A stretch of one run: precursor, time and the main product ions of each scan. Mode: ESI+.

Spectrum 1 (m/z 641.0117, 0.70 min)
182.9585 44
348.0048 41
395.9545 29
416.9551 23
510.9832 26
522.5382 26
593.1676 45
602.0245 99
604.0331 40
635.9141 21
641.0037 100

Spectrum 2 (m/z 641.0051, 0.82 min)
227.0898 71
257.0084 53
260.0430 97
286.9443 68
307.9527 53
324.9265 100
329.2036 56
351.9585 62
431.4360 74
435.3962 82
439.9664 74
458.4767 65
529.2527 65
540.0200 62
557.0535 88
566.8424 71
582.0190 65
591.8474 62
602.0420 53
623.4193 59
638.0005 65
641.0070 85

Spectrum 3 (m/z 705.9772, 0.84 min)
83.0198 7
206.9567 8
331.8797 9
332.3590 7
368.0702 9
393.9814 7
396.8805 8
482.8444 6
485.2554 7
510.7538 7
524.7727 7
531.6611 9
578.3517 12
596.8230 10
602.0287 18
643.8952 8
644.0128 100
649.9238 12
671.7156 11
677.9946 6
678.9953 6
705.9807 37

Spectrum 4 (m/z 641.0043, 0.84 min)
177.9206 27
243.8773 29
287.9499 34
298.9298 25
312.9380 20
324.3595 20
353.9620 17
376.8519 28
391.0272 27
441.9925 23
452.8605 29
517.9550 24
520.0023 49
532.4837 27
581.9988 22
583.0159 21
597.9525 19
602.0094 98
620.7378 20
622.0004 23
623.1280 24
641.0018 100

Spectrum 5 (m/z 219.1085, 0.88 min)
98.0269 16
116.0528 12
128.0030 12
172.9368 14
176.9268 13
177.0260 16
194.9442 20
196.0164 11
217.1066 63
219.1096 100

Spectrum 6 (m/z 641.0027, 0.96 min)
232.8981 36
396.7471 20
481.9060 24
492.2380 48
518.9965 18
524.9949 20
530.4280 31
537.9930 43
541.8632 18
550.9706 19
562.0444 31
602.0270 28
614.9572 26
632.7410 27
641.0032 100

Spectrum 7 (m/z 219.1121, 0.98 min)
116.0627 12
118.9189 13
173.9931 10
176.9827 15
190.9995 11
192.9421 15
195.0051 17
195.9682 13
196.9360 14
215.1821 10
215.9613 13
217.0511 12
217.1061 100
219.1122 34

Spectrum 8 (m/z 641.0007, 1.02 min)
158.9353 30
191.1454 35
267.0086 35
283.9773 30
331.9527 25
373.9764 45
383.3519 51
397.7507 30
445.9652 29
502.8785 29
512.9343 36
514.9617 25
518.0091 67
538.0139 26
538.8157 30
550.9687 59
562.0002 41
585.9435 48
586.5284 67
602.0066 100
623.1291 35
639.3228 41

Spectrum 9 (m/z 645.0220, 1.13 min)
205.1328 19
276.0773 19
336.6947 19
393.0399 26
435.8591 21
454.8053 18
477.9967 16
483.9029 18
498.7611 16
524.4152 13
529.1599 17
536.6977 25
540.0023 20
555.4552 16
565.1253 12
600.8907 16
620.9904 23
622.0123 16
641.1729 12
645.0132 100

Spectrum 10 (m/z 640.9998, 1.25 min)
235.9263 43
267.9353 87
276.8759 46
293.0858 50
307.9970 43
337.2092 59
376.7826 61
431.0275 52
455.9308 48
498.0165 48
509.7661 46
517.6701 67
539.2598 80
544.0725 46
548.3047 50
562.6957 63
570.7648 52
577.0841 54
594.8444 50
601.8663 54
602.0331 100
635.9941 78

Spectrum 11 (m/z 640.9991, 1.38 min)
247.9341 25
279.1095 33
279.8696 23
331.1892 35
334.7051 15
371.0022 16
373.8960 28
412.9712 34
436.0462 33
463.9260 19
497.6962 16
498.4246 31
516.5246 22
538.0338 20
585.7320 15
597.9520 19
602.0292 100
641.0079 42

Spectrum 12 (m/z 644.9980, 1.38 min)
254.9828 21
359.2606 17
452.9781 27
457.2590 29
459.9848 21
475.0414 22
494.8849 23
498.5061 17
555.4806 24
602.0283 100
619.5677 20
634.3972 19
635.8942 17
641.9871 28

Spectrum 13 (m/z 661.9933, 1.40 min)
204.0117 10
248.9140 6
334.9494 7
353.2043 8
381.8849 9
385.1483 7
443.1797 9
482.7174 9
495.0403 5
558.0214 8
564.7847 8
568.8675 8
570.6061 5
609.4081 8
622.0513 11
624.8372 9
641.0156 10
646.0363 6
659.9833 100
661.9983 12

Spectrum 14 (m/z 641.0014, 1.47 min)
208.0020 48
298.6744 39
360.9118 17
371.9724 24
412.0769 17
414.8155 18
415.9688 22
442.7643 18
516.7692 20
519.0114 19
528.7929 19
541.9999 18
560.9908 16
563.7701 17
566.7242 24
584.4899 46
602.0124 50
610.6335 21
624.0115 29
627.2310 18
633.2320 17
641.0028 100

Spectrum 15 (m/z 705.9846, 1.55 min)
186.0278 11
207.9937 8
269.9919 6
292.9368 9
353.0407 10
440.3049 8
440.7859 6
488.8934 6
493.3163 7
499.9907 6
564.8210 6
566.1211 13
576.8782 6
602.0057 18
634.8406 6
643.8706 11
644.0121 100
645.0319 10
647.0243 8
650.0025 6
685.9917 6
705.9816 44

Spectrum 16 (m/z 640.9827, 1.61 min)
183.0905 48
249.8991 59
256.9621 35
271.9720 46
327.0123 46
329.9575 30
337.2113 43
339.8895 41
347.8567 43
357.9742 48
402.1354 33
439.1377 30
487.5435 70
518.0035 43
537.7480 37
538.0087 44
585.1028 54
602.0283 100
603.9200 50
620.7079 43
623.0333 35

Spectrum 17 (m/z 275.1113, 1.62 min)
99.9925 13
139.9765 7
140.0018 8
159.0226 8
173.1305 7
176.0242 7
183.0038 6
191.9466 8
194.9526 5
212.9796 5
224.9278 10
252.8874 10
259.1218 16
275.1106 100

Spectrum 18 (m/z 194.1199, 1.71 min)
89.0588 8
102.9467 10
135.0511 10
142.9790 10
170.9726 17
177.0989 7
192.1400 8
194.1196 100

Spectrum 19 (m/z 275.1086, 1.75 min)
144.0314 4
166.9937 4
183.8960 7
192.8881 5
211.9721 4
217.0808 5
231.0842 10
232.0874 3
252.8439 3
252.9601 5
259.1190 3
272.8811 3
275.1102 100

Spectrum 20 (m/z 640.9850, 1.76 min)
196.0468 20
247.9418 27
251.9606 23
339.1939 20
353.0228 24
413.9741 26
414.4825 29
415.9925 21
423.8923 21
425.1472 29
438.7827 26
439.7961 19
444.0763 28
461.9063 23
470.7436 26
543.7997 20
563.0131 26
602.0184 100
618.7479 20
620.9807 22
622.8662 25
637.9594 28

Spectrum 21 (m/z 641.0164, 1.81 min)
246.9275 34
267.9549 46
269.9378 29
370.8728 31
382.0707 29
397.9279 39
402.1794 27
409.9582 29
417.7565 30
422.9685 29
454.8070 29
490.9829 40
501.9962 31
525.2968 34
543.9234 40
560.8176 33
562.0150 61
571.9662 30
582.0215 60
602.0217 100
602.9859 51
623.2154 71

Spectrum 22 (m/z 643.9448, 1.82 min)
227.1031 27
242.9712 20
291.0063 21
303.0025 35
317.0057 27
354.0258 29
389.9011 27
410.9306 26
420.8890 30
422.2375 19
436.0081 19
442.8404 24
486.8715 22
519.3796 24
533.3707 21
535.0245 24
545.6342 24
555.9479 27
579.0311 32
602.0233 91
641.0039 100
642.0004 28

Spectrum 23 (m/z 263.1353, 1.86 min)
261.1317 100
263.1364 15

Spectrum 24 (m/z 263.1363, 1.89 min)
261.1315 100
263.1359 42

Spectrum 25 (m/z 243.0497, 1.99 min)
123.0852 15
133.0074 17
171.0229 33
220.9512 21
223.0394 18
243.0457 100

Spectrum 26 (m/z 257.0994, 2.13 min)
89.0595 5
224.0894 5
229.0444 7
230.2512 5
232.9388 5
239.1444 5
243.0628 6
253.0562 5
257.1002 100

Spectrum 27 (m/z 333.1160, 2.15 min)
165.0052 8
191.9310 7
195.0603 8
195.1206 6
200.9018 7
212.9131 5
214.0109 8
227.2075 11
263.0161 6
275.1147 8
283.0127 8
289.0965 15
298.8141 7
301.9084 5
331.1153 6
331.1487 10
333.1182 100

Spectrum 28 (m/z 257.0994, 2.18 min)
173.0791 5
179.0593 5
199.0949 5
214.8941 5
234.0365 8
235.0085 4
236.0425 6
239.1478 6
250.9286 5
253.0026 4
253.0585 4
257.0993 100

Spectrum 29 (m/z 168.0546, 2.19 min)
84.9589 13
97.1042 9
102.9708 9
126.0450 17
132.0907 10
135.0510 6
136.9452 6
138.9823 5
139.0550 6
143.9633 9
144.9622 12
146.0480 6
147.0387 5
148.0580 16
150.0539 5
155.0456 8
159.0366 5
168.0552 100

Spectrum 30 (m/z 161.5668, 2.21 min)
113.0371 12
117.9766 14
118.0617 8
119.0001 12
122.0388 37
126.0432 100
127.0386 17
135.0485 26
139.0508 70
148.0572 88

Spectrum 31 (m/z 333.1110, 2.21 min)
107.0461 5
143.0048 3
148.0426 6
163.0278 4
181.0387 5
189.0409 4
207.0583 3
235.1902 4
253.1594 5
275.1065 20
276.1074 5
277.0976 4
287.0147 3
317.1548 3
329.0139 4
331.1452 4
331.1796 3
331.2069 3
333.1147 100

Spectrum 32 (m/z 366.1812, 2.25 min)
165.0253 9
165.1315 12
169.1059 9
171.1357 9
199.1660 9
229.0709 11
250.1001 8
256.1653 12
265.0013 9
304.1427 7
321.1299 7
325.0742 7
325.9901 10
337.1961 10
347.0915 12
347.1633 100
348.1728 33
357.2328 7
361.9694 7

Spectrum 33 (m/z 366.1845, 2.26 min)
154.9083 13
184.9053 12
194.9417 9
205.1354 15
222.0134 12
230.9619 10
252.8830 9
258.0963 9
299.0626 11
305.1653 15
306.2449 9
317.1954 10
319.1904 10
324.2020 16
337.2144 9
341.2212 9
347.1678 100
348.1650 16
357.2013 19
357.2323 19
364.1688 30
366.1849 40

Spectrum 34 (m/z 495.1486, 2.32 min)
81.0682 9
116.0031 7
215.1095 7
239.0840 7
339.2259 9
348.7822 7
352.2092 12
361.8511 8
375.1905 11
375.2144 19
398.1972 9
419.0795 7
422.8396 6
427.1911 7
432.0107 6
433.1642 8
436.0983 9
450.9410 6
454.4604 7
469.9617 7
473.1740 10
495.1505 100

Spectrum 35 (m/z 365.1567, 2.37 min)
305.1581 8
363.1629 100
365.1583 43

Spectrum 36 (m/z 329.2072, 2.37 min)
89.0592 99
90.0634 8
133.0857 100
134.0887 8
177.1121 37
178.1148 6
221.1386 8
239.1489 7
283.1759 8
327.2017 83

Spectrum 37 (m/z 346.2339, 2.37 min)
89.0595 47
133.0857 46
134.0891 3
177.1124 21
178.1156 3
195.1199 3
221.1370 6
239.1495 5
283.1760 4
327.2015 100
328.2060 34
329.2092 6
344.2313 4

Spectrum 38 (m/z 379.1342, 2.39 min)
85.0670 4
149.0998 4
150.1781 5
183.0768 4
195.0526 3
226.8704 4
233.0676 4
251.0844 7
253.0092 3
254.9228 4
270.0902 3
277.0977 12
295.1030 4
319.1334 13
321.1180 5
331.1409 5
338.3416 4
338.6764 4
342.9915 4
360.0253 3
377.1418 37
379.1329 100

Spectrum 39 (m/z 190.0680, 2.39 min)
91.0474 4
113.0346 5
126.0440 13
135.0357 6
135.0506 5
139.0521 24
141.0228 4
146.0627 3
147.0332 5
155.0433 6
158.9757 5
161.0666 32
163.0278 3
167.9653 7
168.0583 4
190.0678 100

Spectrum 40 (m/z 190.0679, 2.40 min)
125.0350 5
139.0528 13
145.0172 5
150.0906 4
160.9914 5
161.0645 38
164.9602 5
168.0529 8
175.0476 6
179.0013 7
190.0670 100

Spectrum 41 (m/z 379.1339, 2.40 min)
147.0786 3
157.0194 3
159.0089 4
174.8972 3
180.1384 5
187.2391 4
207.0316 3
248.0867 4
254.0118 3
277.0938 7
319.1322 9
320.1445 6
335.0000 4
337.2161 4
360.1830 4
361.1331 3
363.0765 3
377.0209 4
377.1420 100
379.1311 76

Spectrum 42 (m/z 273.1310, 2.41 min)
140.9182 9
186.9235 5
190.9687 6
209.9690 7
216.9336 8
242.0138 7
256.1586 8
273.1302 100

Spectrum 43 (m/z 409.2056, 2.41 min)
171.0974 4
178.0096 4
189.0529 3
194.9642 3
209.9755 5
217.0331 4
227.1124 5
288.0179 5
295.1220 4
300.0353 3
317.1680 3
326.8589 4
329.1624 3
339.2221 6
342.2430 3
343.2140 3
366.1530 4
367.0674 5
391.1940 46
392.2003 12
407.1862 19
409.2045 100

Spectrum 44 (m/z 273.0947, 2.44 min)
123.1163 6
179.0742 4
205.9750 6
219.0951 7
243.0837 5
264.9799 11
266.0415 7
273.0959 100

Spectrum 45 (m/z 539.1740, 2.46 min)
140.1399 6
142.9384 8
159.0092 7
172.0426 6
205.0704 10
242.0431 5
249.0030 5
279.1721 11
285.8171 6
296.1371 10
303.9635 9
315.0621 10
317.0653 6
372.9521 7
378.0007 6
401.8542 7
419.2261 11
485.9020 10
488.5122 8
499.3478 8
537.1902 12
539.1761 100

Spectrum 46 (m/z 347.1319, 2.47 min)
146.0078 3
159.1190 3
188.0586 4
239.0394 3
249.9353 3
261.0686 3
291.0297 3
303.0653 4
303.1109 2
306.0629 2
308.9111 2
319.0934 3
331.1443 2
344.1190 2
345.1003 5
345.1505 2
345.4101 2
347.1321 100

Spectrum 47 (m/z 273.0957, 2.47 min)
151.0792 6
151.9908 6
156.0168 6
157.0175 7
159.9646 5
167.0412 8
198.9141 5
203.0569 6
250.9270 5
254.9283 5
257.8302 7
266.9135 7
273.0959 100

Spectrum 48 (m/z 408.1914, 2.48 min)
217.1106 5
233.0683 4
242.2011 4
251.0839 6
254.7866 6
255.0811 4
296.3568 5
317.1068 4
319.1402 5
321.1437 4
328.0886 4
337.2101 4
339.2211 3
347.2532 4
359.2707 4
362.9569 4
363.1582 25
365.1559 3
376.7451 5
405.1217 5
406.1897 4
408.1923 100

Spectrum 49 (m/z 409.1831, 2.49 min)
407.1902 100
409.1833 46

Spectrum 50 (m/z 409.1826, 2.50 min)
349.1811 5
407.1396 5
407.1903 100
409.1844 60

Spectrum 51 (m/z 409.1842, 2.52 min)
349.1830 11
407.1896 100
409.1865 15

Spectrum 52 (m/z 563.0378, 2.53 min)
271.0334 5
293.0159 100
294.0166 14
295.0141 13
311.0253 6
481.2747 5

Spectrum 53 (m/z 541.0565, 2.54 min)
108.0431 4
156.0113 43
157.0140 8
271.0325 100
272.0327 16
273.0313 8

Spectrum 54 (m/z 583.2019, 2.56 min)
142.9382 6
167.0104 7
249.0380 7
262.9290 8
266.9512 10
290.0037 7
310.9221 7
311.1823 8
344.0919 6
353.0977 6
379.0548 8
385.0172 6
452.1998 8
461.2326 8
463.2098 13
463.2491 15
465.2622 11
469.3014 7
481.1150 6
483.2662 13
484.9946 8
583.2045 100

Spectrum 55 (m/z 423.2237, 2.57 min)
89.0582 4
206.0769 4
251.1858 5
261.0096 4
278.0312 6
285.0034 4
309.0599 5
317.8938 4
331.2098 6
345.1291 5
363.1556 7
365.0298 4
379.9706 4
381.0391 5
383.1140 7
391.1925 4
394.8697 5
403.9678 5
405.4919 7
421.1170 6
421.1707 77
423.2186 100

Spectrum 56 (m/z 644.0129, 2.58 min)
223.0633 10
317.0561 11
355.8576 10
454.9974 9
503.2843 9
530.6304 9
540.0073 12
543.0617 11
557.2916 12
562.8384 12
575.9947 11
594.6962 9
602.0328 10
603.2703 10
617.9789 11
618.9269 10
629.3840 11
640.9979 18
641.2384 10
642.0118 16
642.2359 9
644.0120 100

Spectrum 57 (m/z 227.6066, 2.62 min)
89.0597 4
124.8772 6
126.0426 10
139.0509 6
145.0182 9
157.0271 6
160.0531 4
161.0664 40
163.0277 26
170.1770 4
171.0310 4
174.0699 9
181.0389 13
183.0804 26
189.0423 7
191.1887 6
196.0934 6
205.0907 100
207.0574 15
208.0625 8
210.1628 4
225.0664 12

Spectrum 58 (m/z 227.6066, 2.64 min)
104.0307 9
114.9731 7
126.0422 8
137.0136 8
138.0530 9
139.1728 9
145.0187 21
146.9595 7
161.0635 68
163.0263 25
163.9754 8
174.0459 10
174.0668 10
181.0407 21
183.0801 53
189.0421 33
190.2056 12
196.0876 10
205.0912 100
206.0867 9
207.0555 35
211.0983 8

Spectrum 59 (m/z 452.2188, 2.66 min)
393.2104 53
394.2117 5
452.2193 100

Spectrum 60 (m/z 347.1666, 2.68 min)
80.9460 3
117.9967 3
174.0787 3
179.0845 3
197.0982 3
205.0820 4
215.1045 2
222.9275 3
230.8898 3
239.0278 3
273.0982 3
287.1487 8
309.0221 3
321.0624 4
345.1521 11
347.1683 100

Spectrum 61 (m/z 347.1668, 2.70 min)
113.0573 6
159.1185 10
186.0984 6
193.0532 13
195.0171 6
231.0477 5
233.0790 7
234.0799 8
238.8869 6
254.1217 11
261.0758 5
262.1285 9
277.0922 6
289.1100 4
293.9089 7
300.9962 9
320.2224 9
345.0774 6
345.1486 6
345.1814 7
347.1703 100

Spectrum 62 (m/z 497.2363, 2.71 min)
495.2413 100
497.2366 87

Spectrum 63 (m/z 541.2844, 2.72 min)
145.1040 6
163.0276 11
207.0530 17
233.0694 15
244.1616 7
248.7894 6
251.0800 18
252.9734 6
277.0954 13
321.1188 12
419.1066 6
456.7828 7
481.2639 23
493.2532 6
497.2279 100
498.2271 23
523.2688 24
525.2711 7
538.1465 7
539.2364 8
539.2798 7
541.2825 77

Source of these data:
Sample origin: Homo sapiens
Acquired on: maXis impact HD
Preparation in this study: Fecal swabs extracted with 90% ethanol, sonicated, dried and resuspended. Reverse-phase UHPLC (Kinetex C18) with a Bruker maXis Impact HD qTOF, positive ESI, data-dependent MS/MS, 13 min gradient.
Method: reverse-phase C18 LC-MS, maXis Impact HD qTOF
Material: stool (fecal swab)
Extract: 90% ethanol-water
Dataset: American Gut Phase 1 - Metabolomics
